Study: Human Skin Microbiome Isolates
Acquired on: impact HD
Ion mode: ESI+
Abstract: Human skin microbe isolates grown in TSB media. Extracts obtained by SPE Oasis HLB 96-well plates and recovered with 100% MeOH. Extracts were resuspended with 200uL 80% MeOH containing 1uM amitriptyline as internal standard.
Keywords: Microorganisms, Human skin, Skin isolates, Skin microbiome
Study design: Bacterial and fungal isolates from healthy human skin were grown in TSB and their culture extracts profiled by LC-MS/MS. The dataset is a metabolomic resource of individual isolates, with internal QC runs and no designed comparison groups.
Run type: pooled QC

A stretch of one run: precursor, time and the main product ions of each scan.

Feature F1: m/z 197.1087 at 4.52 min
70.030 (0.489);
72.045 (0.193);
98.029 (0.590);
100.045 (0.132);
124.084 (0.538);
141.113 (0.145);
153.041 (0.203);
154.050 (1.000);
169.111 (0.214);
197.108 (0.505)

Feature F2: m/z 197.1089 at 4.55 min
70.030 (0.514);
72.046 (0.219);
98.029 (0.751);
100.044 (0.131);
121.002 (0.144);
124.085 (0.489);
153.041 (0.233);
154.050 (1.000);
169.109 (0.282);
197.109 (0.392)

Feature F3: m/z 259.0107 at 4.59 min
98.945 (0.171);
112.961 (0.050);
116.956 (0.061);
120.052 (0.048);
130.975 (1.000);
148.988 (0.648);
166.957 (0.056);
167.000 (0.354);
184.968 (0.062)

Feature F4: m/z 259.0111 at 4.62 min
98.945 (0.105);
112.961 (0.052);
130.975 (1.000);
148.986 (0.549);
166.956 (0.055);
166.998 (0.310);
168.955 (0.041);
169.109 (0.055);
197.107 (0.064);
223.032 (0.067)

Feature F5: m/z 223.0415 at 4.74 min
130.975 (0.157);
148.989 (0.128);
150.998 (0.122);
169.013 (0.123);
190.981 (0.484);
191.981 (0.090);
207.014 (0.600);
208.993 (1.000);
209.994 (0.134);
210.989 (0.096)

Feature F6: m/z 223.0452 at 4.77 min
151.000 (0.104);
169.013 (0.098);
190.980 (0.532);
191.980 (0.079);
192.977 (0.073);
196.955 (0.088);
207.014 (0.608);
208.993 (1.000);
209.993 (0.103);
210.991 (0.084)

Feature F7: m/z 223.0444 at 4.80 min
151.000 (0.124);
169.012 (0.143);
190.981 (0.700);
191.982 (0.106);
192.981 (0.084);
207.014 (0.898);
208.011 (0.108);
208.992 (1.000);
209.993 (0.095);
210.988 (0.081)

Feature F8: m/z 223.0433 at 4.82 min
91.025 (0.105);
130.974 (0.100);
148.987 (0.078);
150.999 (0.096);
190.981 (0.575);
191.982 (0.146);
207.013 (0.433);
208.993 (1.000);
209.995 (0.094);
210.993 (0.151)

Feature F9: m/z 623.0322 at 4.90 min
331.944 (0.143);
393.964 (0.247);
413.971 (0.168);
415.966 (0.143);
455.983 (0.231);
475.989 (0.249);
477.985 (0.387);
540.004 (1.000);
558.015 (0.331);
623.032 (0.768)

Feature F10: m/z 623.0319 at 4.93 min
331.944 (0.134);
393.963 (0.245);
413.971 (0.160);
415.967 (0.155);
455.983 (0.210);
475.990 (0.228);
477.985 (0.409);
540.005 (1.000);
558.015 (0.351);
623.032 (0.800)

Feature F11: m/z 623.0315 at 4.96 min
331.944 (0.140);
393.963 (0.251);
413.971 (0.165);
415.966 (0.143);
455.982 (0.203);
475.989 (0.242);
477.985 (0.386);
540.003 (1.000);
558.015 (0.330);
623.031 (0.806)

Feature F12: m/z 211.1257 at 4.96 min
70.030 (0.690);
72.010 (0.175);
86.063 (0.230);
98.029 (1.000);
114.062 (0.513);
138.102 (0.897);
153.041 (0.186);
154.050 (0.958);
183.129 (0.342);
211.125 (0.931)

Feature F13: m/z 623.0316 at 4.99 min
331.942 (0.123);
393.963 (0.240);
413.970 (0.140);
415.965 (0.148);
455.982 (0.207);
475.990 (0.239);
477.984 (0.407);
540.004 (1.000);
558.014 (0.332);
623.031 (0.835)

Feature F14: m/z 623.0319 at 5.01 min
331.943 (0.124);
393.963 (0.255);
413.971 (0.162);
415.967 (0.147);
455.982 (0.206);
475.990 (0.237);
477.985 (0.400);
540.004 (1.000);
558.015 (0.342);
623.031 (0.776)

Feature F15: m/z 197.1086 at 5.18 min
70.030 (0.449);
72.046 (0.121);
98.029 (0.479);
100.041 (0.054);
111.998 (0.105);
124.084 (0.446);
153.045 (0.107);
154.049 (1.000);
169.110 (0.253);
197.109 (0.319)

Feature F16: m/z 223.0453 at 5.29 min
132.988 (0.069);
169.011 (0.083);
190.980 (0.654);
191.983 (0.067);
196.955 (0.062);
207.013 (0.503);
208.013 (0.100);
208.993 (1.000);
209.992 (0.117);
210.987 (0.086)

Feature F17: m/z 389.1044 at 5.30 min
149.021 (0.091);
167.032 (0.100);
207.013 (0.214);
223.046 (0.378);
225.026 (1.000);
226.026 (0.214);
227.022 (0.115);
281.037 (0.106);
299.049 (0.345);
300.050 (0.087)

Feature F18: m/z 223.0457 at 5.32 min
150.999 (0.069);
169.012 (0.134);
190.980 (0.677);
191.983 (0.062);
192.977 (0.063);
207.012 (0.599);
208.016 (0.084);
208.993 (1.000);
209.993 (0.103);
210.989 (0.088)

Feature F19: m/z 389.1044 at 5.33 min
149.020 (0.093);
167.033 (0.094);
207.013 (0.174);
223.046 (0.336);
225.025 (1.000);
226.026 (0.219);
227.020 (0.119);
281.037 (0.091);
299.049 (0.313);
300.051 (0.102)

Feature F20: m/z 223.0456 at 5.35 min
169.014 (0.047);
180.956 (0.048);
190.981 (0.697);
191.981 (0.101);
192.979 (0.088);
196.954 (0.086);
207.013 (0.680);
208.993 (1.000);
209.996 (0.154);
210.989 (0.105)

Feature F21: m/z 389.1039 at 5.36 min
149.020 (0.070);
167.033 (0.082);
207.014 (0.162);
223.045 (0.326);
225.026 (1.000);
226.026 (0.223);
227.021 (0.104);
281.037 (0.097);
299.050 (0.271);
300.050 (0.074)

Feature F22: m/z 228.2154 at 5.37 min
81.035 (0.033);
88.043 (0.155);
102.060 (0.122);
105.040 (0.058);
116.077 (0.041);
124.090 (0.035);
125.043 (0.036);
130.092 (0.035);
181.075 (0.032);
228.215 (1.000)

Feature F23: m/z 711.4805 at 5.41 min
111.087 (0.045);
201.103 (0.073);
297.229 (0.059);
299.246 (0.234);
327.245 (0.115);
341.259 (1.000);
342.262 (0.251);
521.452 (0.046);
537.486 (0.094);
539.464 (0.094)

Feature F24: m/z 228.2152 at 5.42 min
83.052 (0.072);
88.043 (0.101);
95.051 (0.056);
102.062 (0.129);
144.116 (0.052);
158.132 (0.053);
228.215 (1.000)

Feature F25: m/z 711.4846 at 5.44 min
95.054 (0.057);
137.106 (0.064);
194.987 (0.055);
231.063 (0.065);
299.248 (0.259);
327.240 (0.090);
341.258 (1.000);
342.262 (0.231);
537.488 (0.112);
539.463 (0.135)

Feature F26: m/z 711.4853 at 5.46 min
95.053 (0.117);
97.072 (0.081);
286.133 (0.064);
299.245 (0.197);
327.244 (0.131);
341.258 (1.000);
342.263 (0.319);
537.490 (0.112);
538.487 (0.084);
539.461 (0.096)

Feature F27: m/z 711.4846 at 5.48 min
109.073 (0.046);
207.191 (0.065);
247.058 (0.047);
299.244 (0.206);
300.250 (0.048);
327.240 (0.079);
341.259 (1.000);
342.262 (0.185);
537.492 (0.082);
539.474 (0.058)

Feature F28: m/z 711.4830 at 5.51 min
95.054 (0.074);
137.107 (0.066);
297.230 (0.067);
299.247 (0.172);
300.248 (0.064);
341.258 (1.000);
342.260 (0.165);
523.468 (0.059);
537.487 (0.082);
539.470 (0.138)

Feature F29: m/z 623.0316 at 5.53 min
331.944 (0.133);
393.964 (0.267);
413.970 (0.155);
415.966 (0.146);
455.983 (0.197);
475.989 (0.257);
477.986 (0.404);
540.004 (1.000);
558.015 (0.338);
623.032 (0.836)

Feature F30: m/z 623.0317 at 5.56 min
331.944 (0.129);
393.963 (0.266);
413.971 (0.171);
415.966 (0.143);
455.982 (0.206);
475.989 (0.224);
477.985 (0.388);
540.004 (1.000);
558.015 (0.315);
623.032 (0.824)

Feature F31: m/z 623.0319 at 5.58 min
331.944 (0.128);
393.963 (0.237);
413.971 (0.147);
415.966 (0.151);
455.983 (0.212);
475.989 (0.250);
477.985 (0.376);
540.004 (1.000);
558.015 (0.333);
623.032 (0.840)

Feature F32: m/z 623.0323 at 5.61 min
331.942 (0.131);
393.962 (0.226);
413.970 (0.144);
415.966 (0.140);
455.982 (0.209);
475.989 (0.231);
477.985 (0.379);
540.004 (1.000);
558.014 (0.337);
623.032 (0.884)

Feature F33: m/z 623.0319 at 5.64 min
331.944 (0.133);
393.964 (0.250);
413.971 (0.161);
415.966 (0.145);
455.983 (0.210);
475.989 (0.249);
477.985 (0.383);
540.004 (1.000);
558.016 (0.335);
623.032 (0.810)

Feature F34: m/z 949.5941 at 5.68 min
251.029 (0.046);
307.097 (0.088);
363.163 (1.000);
364.169 (0.209);
365.170 (0.041);
419.228 (0.687);
420.233 (0.199);
475.294 (0.446);
476.295 (0.190)

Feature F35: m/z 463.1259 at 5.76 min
207.013 (0.182);
223.046 (0.537);
224.047 (0.139);
225.026 (1.000);
226.026 (0.239);
281.038 (0.279);
284.997 (0.154);
299.049 (0.979);
300.050 (0.347);
301.047 (0.157)

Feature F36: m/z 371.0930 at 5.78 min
73.012 (0.190);
167.033 (0.116);
266.984 (0.458);
267.984 (0.157);
268.965 (0.376);
284.996 (1.000);
285.996 (0.290);
286.995 (0.155);
299.050 (0.383);
303.009 (0.117)

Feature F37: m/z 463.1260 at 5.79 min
207.013 (0.187);
223.046 (0.530);
224.047 (0.149);
225.025 (0.970);
226.026 (0.249);
281.037 (0.302);
284.997 (0.167);
299.049 (1.000);
300.050 (0.354);
301.048 (0.162)

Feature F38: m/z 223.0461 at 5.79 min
73.012 (0.051);
151.001 (0.077);
169.013 (0.100);
190.980 (0.624);
192.978 (0.057);
196.955 (0.050);
207.013 (0.565);
208.993 (1.000);
209.993 (0.097);
210.990 (0.093)

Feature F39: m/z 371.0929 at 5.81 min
73.012 (0.261);
167.033 (0.132);
266.985 (0.493);
267.985 (0.161);
268.964 (0.390);
283.015 (0.131);
284.996 (1.000);
285.999 (0.175);
286.996 (0.119);
299.049 (0.382)

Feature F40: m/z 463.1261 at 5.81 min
207.013 (0.179);
223.046 (0.545);
224.047 (0.152);
225.026 (0.989);
226.027 (0.239);
281.038 (0.268);
284.997 (0.146);
299.049 (1.000);
300.050 (0.366);
301.047 (0.157)

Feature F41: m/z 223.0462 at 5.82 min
73.011 (0.063);
150.998 (0.086);
190.981 (0.591);
191.980 (0.075);
207.013 (0.589);
208.015 (0.067);
208.993 (1.000);
209.993 (0.117);
210.991 (0.073);
214.967 (0.070)

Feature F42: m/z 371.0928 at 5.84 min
73.012 (0.368);
149.020 (0.161);
167.033 (0.161);
266.986 (0.458);
268.963 (0.324);
283.019 (0.216);
284.996 (1.000);
285.996 (0.230);
286.995 (0.193);
299.050 (0.381)

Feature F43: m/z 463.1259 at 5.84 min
207.014 (0.173);
223.046 (0.510);
224.047 (0.143);
225.026 (0.988);
226.026 (0.224);
281.037 (0.257);
284.997 (0.156);
299.050 (1.000);
300.050 (0.332);
301.048 (0.136)

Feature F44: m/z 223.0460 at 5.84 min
73.012 (0.085);
91.024 (0.065);
136.983 (0.070);
169.012 (0.086);
190.981 (0.844);
192.979 (0.099);
196.957 (0.102);
207.013 (0.799);
208.994 (1.000);
209.993 (0.133)

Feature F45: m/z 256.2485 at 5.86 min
74.027 (0.017);
81.036 (0.013);
88.043 (0.113);
102.061 (0.107);
116.077 (0.038);
130.974 (0.012);
144.112 (0.017);
256.248 (1.000)

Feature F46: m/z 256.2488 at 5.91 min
81.037 (0.036);
88.044 (0.110);
102.059 (0.125);
116.078 (0.062);
130.096 (0.040);
144.111 (0.034);
256.248 (1.000)

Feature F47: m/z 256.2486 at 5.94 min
88.044 (0.152);
100.046 (0.047);
102.061 (0.065);
130.977 (0.042);
256.248 (1.000)

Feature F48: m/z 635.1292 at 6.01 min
283.246 (0.055);
299.047 (0.029);
300.049 (0.026);
301.048 (0.049);
353.258 (0.074);
355.064 (0.031);
356.063 (0.078);
357.059 (0.060);
633.172 (0.038);
635.129 (1.000)

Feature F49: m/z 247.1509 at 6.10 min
83.028 (0.067);
98.029 (0.215);
107.031 (0.122);
120.053 (0.216);
124.060 (1.000);
148.062 (0.282);
153.038 (0.065);
154.050 (0.206);
165.091 (0.105);
172.090 (0.093)

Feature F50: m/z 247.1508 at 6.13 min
70.029 (0.046);
83.027 (0.046);
98.029 (0.046);
107.031 (0.058);
120.053 (0.284);
124.059 (1.000);
125.063 (0.050);
148.061 (0.243);
154.048 (0.137);
165.091 (0.107)

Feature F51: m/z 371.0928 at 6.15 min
73.012 (0.252);
149.020 (0.135);
266.985 (0.527);
268.964 (0.383);
283.017 (0.145);
284.997 (1.000);
285.995 (0.226);
286.994 (0.172);
299.049 (0.448);
300.048 (0.134)

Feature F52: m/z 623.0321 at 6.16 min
331.944 (0.113);
393.964 (0.221);
413.970 (0.142);
415.966 (0.123);
455.982 (0.195);
475.990 (0.203);
477.985 (0.382);
540.004 (1.000);
558.015 (0.315);
623.031 (0.931)

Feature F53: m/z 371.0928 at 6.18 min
73.012 (0.224);
266.985 (0.420);
268.965 (0.352);
281.037 (0.134);
283.019 (0.127);
284.996 (1.000);
285.997 (0.243);
286.994 (0.147);
299.049 (0.418);
300.050 (0.116)

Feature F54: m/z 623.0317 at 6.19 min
393.963 (0.232);
413.971 (0.143);
415.966 (0.137);
455.982 (0.197);
475.990 (0.241);
477.985 (0.389);
540.004 (1.000);
541.007 (0.095);
558.015 (0.329);
623.031 (0.877)

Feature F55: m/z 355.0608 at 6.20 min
73.012 (0.181);
91.025 (0.126);
266.985 (0.375);
267.985 (0.124);
268.964 (0.459);
269.963 (0.116);
284.996 (1.000);
285.996 (0.291);
286.995 (0.172);
303.010 (0.134)

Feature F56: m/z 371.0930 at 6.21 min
73.012 (0.303);
266.985 (0.494);
267.985 (0.157);
268.965 (0.442);
283.018 (0.174);
284.996 (1.000);
285.997 (0.285);
286.994 (0.155);
299.049 (0.469);
300.050 (0.136)

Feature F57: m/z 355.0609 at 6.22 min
73.012 (0.237);
91.025 (0.065);
266.984 (0.396);
267.985 (0.054);
268.965 (0.345);
269.966 (0.068);
270.961 (0.069);
284.996 (1.000);
285.996 (0.246);
286.995 (0.140)

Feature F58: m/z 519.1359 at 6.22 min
147.040 (0.154);
149.020 (0.311);
167.033 (0.435);
225.025 (0.126);
281.037 (0.334);
283.019 (0.143);
299.050 (1.000);
300.049 (0.382);
301.047 (0.141);
344.966 (0.253)

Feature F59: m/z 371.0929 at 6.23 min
73.012 (0.274);
266.985 (0.447);
267.985 (0.127);
268.965 (0.395);
281.038 (0.128);
283.017 (0.156);
284.997 (1.000);
285.997 (0.282);
286.995 (0.134);
299.049 (0.422)

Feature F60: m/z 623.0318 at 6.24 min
331.943 (0.119);
393.964 (0.216);
413.970 (0.148);
415.966 (0.143);
455.983 (0.201);
475.989 (0.232);
477.985 (0.391);
540.004 (1.000);
558.014 (0.320);
623.031 (0.813)

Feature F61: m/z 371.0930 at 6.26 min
73.012 (0.289);
167.033 (0.142);
266.985 (0.508);
268.965 (0.437);
281.036 (0.140);
283.019 (0.194);
284.996 (1.000);
285.997 (0.254);
299.049 (0.424);
300.049 (0.132)

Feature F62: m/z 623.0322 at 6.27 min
331.944 (0.129);
393.964 (0.248);
413.971 (0.151);
415.965 (0.145);
455.983 (0.212);
475.989 (0.249);
477.984 (0.404);
540.004 (1.000);
558.015 (0.329);
623.032 (0.840)

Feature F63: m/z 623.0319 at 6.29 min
331.944 (0.133);
393.964 (0.260);
413.971 (0.170);
415.966 (0.151);
455.983 (0.223);
475.989 (0.263);
477.985 (0.394);
540.004 (1.000);
558.015 (0.319);
623.032 (0.834)

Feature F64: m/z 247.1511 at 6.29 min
98.029 (0.042);
107.030 (0.112);
120.054 (0.141);
124.060 (1.000);
148.063 (0.433);
154.048 (0.092);
165.091 (0.136)

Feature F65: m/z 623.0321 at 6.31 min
331.943 (0.132);
393.964 (0.278);
413.971 (0.158);
415.966 (0.139);
455.983 (0.204);
475.990 (0.231);
477.986 (0.397);
540.004 (1.000);
558.015 (0.344);
623.032 (0.779)

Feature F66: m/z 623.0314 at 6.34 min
331.943 (0.153);
393.963 (0.266);
413.970 (0.155);
415.966 (0.148);
455.983 (0.237);
475.989 (0.240);
477.986 (0.389);
540.004 (1.000);
558.015 (0.350);
623.032 (0.828)

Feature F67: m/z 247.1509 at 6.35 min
98.028 (0.042);
103.026 (0.064);
107.030 (0.082);
120.052 (0.269);
124.059 (1.000);
125.062 (0.067);
148.062 (0.350);
154.051 (0.091);
165.090 (0.082)

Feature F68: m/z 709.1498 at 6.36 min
223.049 (0.040);
299.245 (0.078);
341.258 (0.243);
342.260 (0.061);
356.062 (0.041);
357.059 (0.047);
521.454 (0.035);
537.485 (0.044);
707.185 (0.067);
709.151 (1.000)

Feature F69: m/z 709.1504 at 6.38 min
299.050 (0.062);
299.246 (0.158);
300.249 (0.062);
341.257 (0.349);
342.261 (0.094);
355.064 (0.087);
357.060 (0.080);
521.450 (0.057);
537.482 (0.088);
709.149 (1.000)

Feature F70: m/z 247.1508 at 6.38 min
98.030 (0.068);
103.024 (0.057);
107.031 (0.057);
120.053 (0.161);
124.059 (1.000);
125.062 (0.046);
148.062 (0.220);
154.051 (0.146);
165.092 (0.078)

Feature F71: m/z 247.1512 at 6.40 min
98.029 (0.058);
107.031 (0.044);
120.053 (0.172);
124.059 (1.000);
125.062 (0.076);
148.062 (0.176);
149.064 (0.040);
154.049 (0.102);
165.092 (0.056)

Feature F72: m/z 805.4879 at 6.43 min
283.006 (1.000);
284.008 (0.061);
523.470 (0.157);
524.472 (0.092);
805.487 (0.183)

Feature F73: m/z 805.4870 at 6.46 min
283.006 (1.000);
284.008 (0.090);
523.469 (0.198);
524.473 (0.071);
805.485 (0.136)

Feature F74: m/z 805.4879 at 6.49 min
283.005 (1.000);
523.469 (0.206);
524.476 (0.055);
805.490 (0.133)

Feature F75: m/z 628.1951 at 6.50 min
223.046 (0.539);
225.025 (0.323);
281.038 (0.148);
284.996 (0.457);
299.049 (0.523);
300.050 (0.169);
355.060 (1.000);
356.062 (0.410);
357.059 (0.206);
359.019 (0.271)

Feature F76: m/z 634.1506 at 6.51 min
223.046 (0.082);
225.041 (0.074);
286.994 (0.083);
301.047 (0.082);
355.061 (0.064);
356.061 (0.092);
357.060 (0.189);
358.059 (0.140);
359.058 (0.062);
634.151 (1.000)

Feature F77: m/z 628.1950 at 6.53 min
223.046 (0.571);
225.026 (0.396);
281.038 (0.159);
284.996 (0.517);
299.050 (0.604);
300.051 (0.161);
355.061 (1.000);
356.061 (0.393);
357.059 (0.212);
359.019 (0.290)

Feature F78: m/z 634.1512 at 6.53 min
223.046 (0.069);
224.047 (0.052);
225.042 (0.064);
286.996 (0.066);
300.050 (0.056);
301.049 (0.087);
356.060 (0.096);
357.059 (0.150);
358.059 (0.119);
634.151 (1.000)

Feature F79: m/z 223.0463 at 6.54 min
151.000 (0.058);
169.012 (0.091);
190.981 (0.584);
191.981 (0.066);
192.979 (0.053);
207.013 (0.575);
208.013 (0.064);
208.993 (1.000);
209.994 (0.113);
210.992 (0.086)

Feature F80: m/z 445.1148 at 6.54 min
73.012 (0.259);
147.041 (0.301);
149.020 (0.628);
167.033 (0.701);
225.025 (0.686);
341.007 (0.330);
342.986 (0.250);
359.018 (1.000);
360.019 (0.390);
361.017 (0.251)

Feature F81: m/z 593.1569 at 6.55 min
149.020 (0.232);
167.033 (0.273);
239.079 (0.519);
266.984 (0.250);
284.996 (0.927);
285.997 (0.257);
299.049 (0.571);
355.060 (1.000);
356.061 (0.419);
357.058 (0.231)

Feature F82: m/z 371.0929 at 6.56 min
73.012 (0.277);
167.033 (0.118);
266.985 (0.401);
268.965 (0.350);
283.017 (0.161);
284.996 (1.000);
285.997 (0.249);
286.994 (0.144);
299.049 (0.412);
300.050 (0.114)

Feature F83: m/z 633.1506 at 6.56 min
223.046 (0.121);
225.029 (0.080);
284.997 (0.098);
286.995 (0.097);
299.050 (0.116);
301.048 (0.110);
355.060 (0.142);
356.061 (0.137);
357.058 (0.268);
633.150 (1.000)

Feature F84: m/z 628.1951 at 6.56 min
223.046 (0.511);
225.026 (0.302);
284.997 (0.454);
299.050 (0.522);
300.050 (0.153);
355.061 (1.000);
356.061 (0.404);
357.059 (0.216);
359.020 (0.256);
371.093 (0.160)

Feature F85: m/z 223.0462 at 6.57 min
151.000 (0.062);
169.012 (0.092);
190.981 (0.647);
191.982 (0.068);
196.955 (0.060);
207.013 (0.623);
208.014 (0.072);
208.993 (1.000);
209.993 (0.092);
210.990 (0.082)

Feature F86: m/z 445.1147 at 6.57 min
73.012 (0.351);
147.041 (0.259);
149.020 (0.689);
167.033 (0.772);
225.026 (0.769);
324.977 (0.240);
341.008 (0.403);
342.988 (0.315);
359.019 (1.000);
360.020 (0.385)

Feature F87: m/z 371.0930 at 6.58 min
73.012 (0.301);
266.985 (0.433);
268.965 (0.442);
281.038 (0.142);
283.018 (0.156);
284.996 (1.000);
285.997 (0.291);
286.994 (0.151);
299.050 (0.449);
300.050 (0.141)

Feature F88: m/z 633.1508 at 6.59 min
223.046 (0.143);
225.030 (0.093);
284.996 (0.120);
286.995 (0.116);
299.050 (0.132);
301.048 (0.123);
355.061 (0.164);
356.061 (0.151);
357.059 (0.301);
633.150 (1.000)

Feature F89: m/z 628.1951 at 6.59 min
223.046 (0.518);
225.026 (0.320);
284.997 (0.487);
299.049 (0.532);
300.050 (0.169);
355.060 (1.000);
356.061 (0.400);
357.059 (0.220);
359.020 (0.262);
371.092 (0.156)

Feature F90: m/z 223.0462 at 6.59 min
150.999 (0.087);
169.013 (0.097);
190.981 (0.676);
191.981 (0.066);
192.977 (0.055);
207.013 (0.706);
208.014 (0.055);
208.993 (1.000);
209.993 (0.133);
210.991 (0.095)

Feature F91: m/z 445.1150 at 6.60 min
73.012 (0.251);
147.040 (0.247);
149.020 (0.708);
167.032 (0.736);
225.025 (0.758);
341.008 (0.352);
342.990 (0.277);
359.019 (1.000);
360.019 (0.440);
361.016 (0.221)

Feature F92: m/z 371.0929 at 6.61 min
73.012 (0.309);
167.032 (0.163);
266.985 (0.476);
268.965 (0.406);
281.037 (0.142);
283.017 (0.181);
284.996 (1.000);
285.997 (0.242);
286.995 (0.144);
299.049 (0.427)

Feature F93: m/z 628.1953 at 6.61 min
223.046 (0.544);
225.026 (0.346);
284.996 (0.483);
299.050 (0.566);
300.050 (0.174);
355.061 (1.000);
356.061 (0.405);
357.059 (0.215);
359.020 (0.271);
371.092 (0.157)

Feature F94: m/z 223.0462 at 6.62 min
150.999 (0.061);
169.013 (0.122);
190.981 (0.635);
191.981 (0.078);
196.955 (0.066);
207.014 (0.562);
208.014 (0.066);
208.993 (1.000);
209.994 (0.118);
210.990 (0.088)

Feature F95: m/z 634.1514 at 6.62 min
223.046 (0.115);
225.041 (0.112);
286.994 (0.118);
299.051 (0.081);
301.047 (0.146);
356.061 (0.121);
357.059 (0.219);
358.059 (0.200);
359.057 (0.081);
634.150 (1.000)

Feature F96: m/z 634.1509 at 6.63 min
225.028 (0.124);
227.023 (0.114);
286.995 (0.167);
299.049 (0.129);
300.049 (0.112);
301.048 (0.204);
356.061 (0.164);
357.058 (0.237);
358.059 (0.220);
634.150 (1.000)

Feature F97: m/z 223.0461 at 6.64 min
150.998 (0.138);
162.950 (0.083);
190.981 (1.000);
191.979 (0.163);
207.011 (0.603);
208.017 (0.077);
208.993 (0.929);
209.995 (0.123);
210.992 (0.097)

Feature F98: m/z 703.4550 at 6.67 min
194.983 (1.000);
509.455 (0.200);
510.456 (0.081);
703.454 (0.129)

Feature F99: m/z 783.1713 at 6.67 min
223.045 (0.080);
355.062 (0.122);
356.062 (0.081);
357.058 (0.129);
430.083 (0.048);
431.083 (0.045);
509.457 (0.041);
523.470 (0.535);
524.474 (0.214);
783.170 (1.000)

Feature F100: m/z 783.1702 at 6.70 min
224.049 (0.036);
355.062 (0.117);
356.060 (0.107);
357.057 (0.101);
361.017 (0.037);
373.087 (0.046);
431.079 (0.044);
523.470 (0.350);
524.470 (0.168);
783.171 (1.000)
